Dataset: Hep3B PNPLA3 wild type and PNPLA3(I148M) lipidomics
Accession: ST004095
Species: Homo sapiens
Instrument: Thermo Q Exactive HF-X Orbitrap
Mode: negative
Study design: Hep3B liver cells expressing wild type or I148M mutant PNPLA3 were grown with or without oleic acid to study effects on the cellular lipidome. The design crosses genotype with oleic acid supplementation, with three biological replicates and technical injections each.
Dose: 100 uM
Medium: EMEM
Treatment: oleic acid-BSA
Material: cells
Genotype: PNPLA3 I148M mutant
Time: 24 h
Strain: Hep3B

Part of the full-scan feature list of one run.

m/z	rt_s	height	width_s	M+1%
842.556	493	7.4e4	17	-
720.483	493	4.5e4	19	-
843.518	494	1.3e5	10	54
867.518	495	2.7e5	7	55
866.556	495	4.4e4	13	-
766.526	496	4.5e4	9	-
804.540	496	4.1e4	6	51
843.560	496	4.0e4	17	-
735.530	498	5.7e4	8	35
690.451	500	1.0e5	7	56
868.571	501	4.4e4	35	66
792.540	501	4.1e4	32	52
763.561	502	1.4e5	16	53
820.571	502	8.1e4	18	57
1082.648	502	4.9e4	5	51
212.964	502	4.7e4	107	-
1269.732	503	1.6e5	6	71
780.519	505	6.9e4	10	40
804.519	507	4.6e4	10	-
520.377	508	1.3e5	9	36
731.535	508	9.4e4	22	-
769.505	509	2.0e5	8	48
1040.638	510	2.1e5	6	60
946.204	510	3.8e4	5	78
796.514	510	1.9e5	14	41
920.596	510	8.3e4	6	47
764.499	510	5.3e4	6	47
355.322	511	4.3e4	7	-
732.539	511	4.3e4	26	-
708.461	514	6.0e4	6	36
761.546	515	2.9e5	11	43
805.488	516	3.2e5	6	44
718.575	516	1.7e5	26	-
522.393	516	4.8e4	15	-
550.388	516	3.8e4	6	-
1370.779	518	5.5e4	6	58
869.534	519	1.3e5	6	66
719.577	519	8.4e4	23	-
743.487	519	4.2e4	8	-
901.545	520	8.9e4	6	56
899.529	521	7.3e4	5	38
816.566	521	6.1e4	23	-
594.435	521	6.1e4	6	-
717.472	521	4.1e4	14	71
666.451	522	1.7e5	6	37
228.905	523	3.1e5	106	-
248.973	523	2.7e5	279	-
212.910	523	1.7e5	169	-
314.112	523	6.9e4	91	-
236.930	523	6.2e4	53	-
481.463	523	4.1e4	13	-
1167.702	524	2.0e5	6	56
300.096	524	1.9e5	138	-
702.588	524	1.2e5	25	-
815.562	524	1.0e5	25	-
210.969	524	4.9e4	104	-
734.476	525	2.5e5	7	50
842.556	525	5.4e4	7	-
1020.649	525	4.6e4	5	-
610.446	526	9.7e4	18	-
770.575	527	3.8e5	22	-
823.533	527	3.3e5	18	-
348.954	527	7.1e4	36	-
691.556	527	5.5e4	23	59
878.585	527	4.5e4	4	-
368.961	528	8.8e4	15	-
703.591	528	5.0e4	19	-
890.517	528	4.7e4	11	-
297.059	529	4.3e4	82	-
337.311	529	4.2e4	5	-
701.584	529	2.4e5	27	-
719.489	530	2.3e5	7	58
329.033	530	1.9e5	228	-
219.878	530	8.9e4	66	-
264.934	530	8.4e4	35	-
286.027	530	4.9e4	21	-
271.016	531	3.4e5	50	-
771.578	531	1.1e5	17	-
804.577	531	5.4e4	13	-
904.600	532	1.6e5	7	59
743.487	532	9.7e4	7	48
743.595	532	8.6e4	10	-
839.618	532	6.8e4	20	-
819.948	532	5.7e4	5	-
430.069	532	5.6e4	37	-
869.575	532	4.1e4	11	-
949.509	533	1.6e5	5	58
214.384	533	1.4e5	12	-
794.556	533	1.2e5	14	-
473.283	533	1.2e5	5	-
829.592	533	8.0e4	7	-
791.613	533	7.4e4	11	-
481.333	533	7.0e4	6	-
715.613	533	5.8e4	21	-
861.593	533	5.7e4	27	-
455.154	533	5.4e4	12	-
743.635	533	5.3e4	18	-
221.154	533	3.9e4	8	-
749.603	534	2.3e5	11	64
955.493	534	2.2e5	7	40
214.135	534	1.4e5	20	-
407.169	534	1.4e5	7	-
214.381	534	1.4e5	15	-
1023.480	534	1.3e5	6	45
681.615	534	1.0e5	6	-
797.599	534	9.3e4	7	-
895.549	534	7.6e4	5	-
821.480	534	6.6e4	8	-
1017.462	534	6.4e4	9	-
1091.468	534	5.8e4	10	-
821.571	534	5.7e4	10	-
250.965	534	5.4e4	24	-
226.965	534	5.0e4	46	-
756.519	534	4.7e4	8	-
239.092	534	4.0e4	8	-
788.526	535	1.6e5	12	-
552.463	535	1.5e5	7	35
222.878	535	1.5e5	176	-
812.585	535	1.2e5	9	-
220.877	535	9.9e4	86	-
849.493	535	7.0e4	9	-
1257.731	535	6.9e4	11	88
227.092	535	6.2e4	24	-
302.832	535	6.1e4	6	-
288.937	535	4.3e4	21	-
841.628	536	1.0e5	8	-
216.879	536	7.5e4	129	-
1067.657	536	5.8e4	6	-
923.497	537	6.7e4	7	-
215.128	537	5.5e4	7	-
917.480	537	4.7e4	8	-
759.481	538	3.9e4	4	-
787.522	538	3.0e5	13	-
780.482	538	1.3e5	6	-
956.562	538	8.7e4	5	51
631.482	538	3.8e4	5	-
1354.784	539	1.8e5	6	74
706.504	539	4.7e4	6	-
758.477	540	8.8e4	10	-
769.505	540	7.5e4	16	65
221.878	540	5.5e4	64	-
758.542	540	4.8e4	7	-
203.060	540	4.6e4	62	-
227.982	540	4.5e4	31	-
834.512	540	4.0e4	7	-
520.910	541	5.1e4	10	-
718.574	542	1.1e5	14	-
815.562	542	4.4e4	8	-
857.519	543	1.1e5	8	70
805.522	543	6.6e4	6	-
218.878	543	5.9e4	84	-
212.964	543	4.9e4	44	-
806.497	544	2.6e5	10	49
691.555	544	5.3e4	8	-
446.906	544	4.7e4	13	-
869.519	545	3.0e5	7	55
760.492	545	6.8e4	7	55
387.103	545	5.9e4	42	-
820.569	546	7.3e4	13	-
800.538	546	5.2e4	10	-
297.059	546	4.4e4	44	-
1143.646	547	6.6e4	7	-
304.914	547	3.9e4	15	-
890.517	547	3.9e4	13	-
845.534	548	1.5e5	9	62
815.545	548	6.8e4	9	-
792.540	548	6.6e4	11	-
725.507	548	6.3e4	14	-
1219.693	548	5.1e4	6	-
297.243	548	4.6e4	47	-
704.466	548	4.6e4	8	-
326.188	548	4.0e4	10	-
749.600	549	1.9e5	22	50
224.880	549	5.9e4	147	-
722.461	549	4.6e4	12	-
796.633	549	4.5e4	18	-
739.652	549	4.3e4	13	-
842.555	550	7.4e4	14	74
1446.100	550	7.3e4	9	87
1011.483	550	6.5e4	18	-
775.618	550	5.5e4	19	-
329.233	550	4.7e4	14	-
795.587	550	2.8e5	17	51
949.511	550	1.2e5	17	58
875.508	550	1.1e5	12	42
790.485	550	1.0e5	12	-
943.496	550	8.5e4	15	52
732.519	550	7.5e4	5	-
735.519	550	5.6e4	10	-
294.179	550	5.0e4	10	-
791.613	550	4.8e4	24	-
744.592	550	4.6e4	18	-
460.119	550	4.5e4	7	-
745.912	550	4.5e4	10	-
229.144	550	3.9e4	16	-
727.600	551	9.2e4	15	59
1017.500	551	8.7e4	10	-
481.332	551	5.7e4	8	-
1079.471	551	4.9e4	15	-
863.504	551	4.8e4	5	-
